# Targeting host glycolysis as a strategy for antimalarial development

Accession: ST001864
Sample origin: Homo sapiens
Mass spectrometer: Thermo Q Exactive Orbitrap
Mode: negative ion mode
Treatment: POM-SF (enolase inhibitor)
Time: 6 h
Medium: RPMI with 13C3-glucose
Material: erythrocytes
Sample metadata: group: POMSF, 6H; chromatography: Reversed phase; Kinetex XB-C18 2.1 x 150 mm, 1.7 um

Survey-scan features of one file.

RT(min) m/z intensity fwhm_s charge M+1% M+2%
0.72 242.220 6.3e3 5 - - -
0.72 123.030 5.5e3 9 - - -
0.74 285.084 8.4e3 14 - - -
0.74 161.063 8.0e3 60 - - -
0.74 171.065 6.9e3 6 - - -
0.75 159.065 8.0e3 44 - - -
0.75 125.070 7.0e3 39 - - -
0.76 130.057 7.7e3 12 - - -
0.78 237.978 5.5e3 3 - - -
0.79 172.957 7.7e3 21 - - -
0.79 149.023 7.3e3 6 - - -
0.80 143.990 8.1e3 52 - - -
0.80 235.961 6.9e3 6 - - -
0.80 99.055 5.5e3 6 - - -
0.82 90.922 8.4e3 6 - - -
0.82 165.058 7.6e3 30 - - -
0.83 225.087 8.2e3 34 - - -
0.83 164.034 7.8e3 36 - - -
0.83 197.030 7.3e3 12 - - -
0.83 63.991 6.7e3 13 - - -
0.84 198.051 7.7e3 6 - - -
0.84 154.995 7.3e3 17 - - -
0.85 77.011 6.2e3 5 - - -
0.85 238.974 4.2e3 5 - - -
0.87 269.033 8.3e3 11 - - -
0.87 157.010 7.7e3 20 - - -
0.88 239.103 8.3e3 17 - - -
0.88 109.022 8.3e3 33 - - -
0.88 143.081 6.7e3 16 - - -
0.89 61.988 7.9e3 7 - - -
0.89 86.000 7.0e3 12 - - -
0.89 428.873 5.9e3 5 - - -
0.91 102.062 8.0e3 58 - - -
0.91 138.909 6.8e3 11 - - -
0.93 219.174 6.6e3 13 - - -
0.93 80.012 6.4e3 9 - - -
0.95 95.978 8.4e3 53 - - -
0.95 134.895 7.9e3 6 - - -
0.95 218.958 6.5e3 9 - - -
0.95 89.924 6.1e3 13 - - -
0.95 207.967 6.1e3 9 - - -
0.95 125.023 5.9e3 9 - - -
0.96 143.008 8.3e3 15 - - -
0.96 115.000 6.9e3 14 - - -
0.96 130.057 6.2e3 5 - - -
0.97 197.092 6.4e3 11 - - -
0.97 168.077 6.3e3 9 - - -
0.99 137.053 8.2e3 12 - - -
0.99 167.056 7.1e3 7 - - -
1.00 250.144 7.9e3 24 - - -
1.00 219.098 7.8e3 21 - - -
1.00 275.966 7.5e3 10 - - -
1.00 111.043 7.4e3 21 - - -
1.00 61.988 7.2e3 4 - - -
1.00 193.061 5.7e3 6 - - -
1.00 77.012 5.2e3 9 - - -
1.01 201.112 7.0e3 5 - - -
1.01 159.065 6.8e3 9 - - -
1.01 205.072 6.8e3 6 - - -
1.01 191.073 6.8e3 22 - - -
1.01 264.160 6.4e3 5 - - -
1.01 148.039 6.1e3 17 - - -
1.01 74.031 6.1e3 13 - - -
1.01 176.933 5.4e3 10 - - -
1.04 157.097 5.9e3 6 - - -
1.04 131.008 5.8e3 12 - - -
1.05 190.985 7.1e3 24 - - -
1.05 164.034 6.7e3 6 - - -
1.05 141.010 5.7e3 5 - - -
1.06 185.081 6.9e3 10 - - -
1.08 238.912 8.4e3 9 - - -
1.50 176.949 8.3e3 4 - - -
1.55 61.988 7.1e3 7 - - -
1.59 169.122 8.2e3 47 - - -
1.63 103.029 7.4e3 8 - - -
1.68 200.173 7.8e3 33 - - -
1.68 141.010 6.7e3 6 - - -
1.69 88.047 8.2e3 16 - - -
1.69 209.057 8.2e3 9 - - -
1.69 161.063 8.1e3 9 - - -
1.69 232.869 7.3e3 11 - - -
1.69 219.175 7.1e3 21 - - -
1.69 143.914 6.5e3 8 - - -
1.71 118.968 8.3e3 4 - - -
1.71 134.023 8.3e3 3 - - -
1.72 142.065 8.1e3 9 - - -
1.73 267.065 7.6e3 6 - - -
1.73 187.096 7.0e3 10 - - -
1.76 155.070 7.8e3 10 - - -
1.76 74.031 6.6e3 4 - - -
1.79 142.995 7.3e3 10 - - -
1.79 187.071 7.2e3 17 - - -
1.80 237.974 8.0e3 5 - - -
1.81 96.031 8.1e3 10 - - -
1.83 194.988 7.6e3 19 - - -
1.83 106.979 6.6e3 14 - - -
1.84 123.031 6.8e3 5 - - -
1.84 195.076 6.8e3 6 - - -
1.85 191.073 6.9e3 8 - - -
1.85 73.039 6.6e3 8 - - -
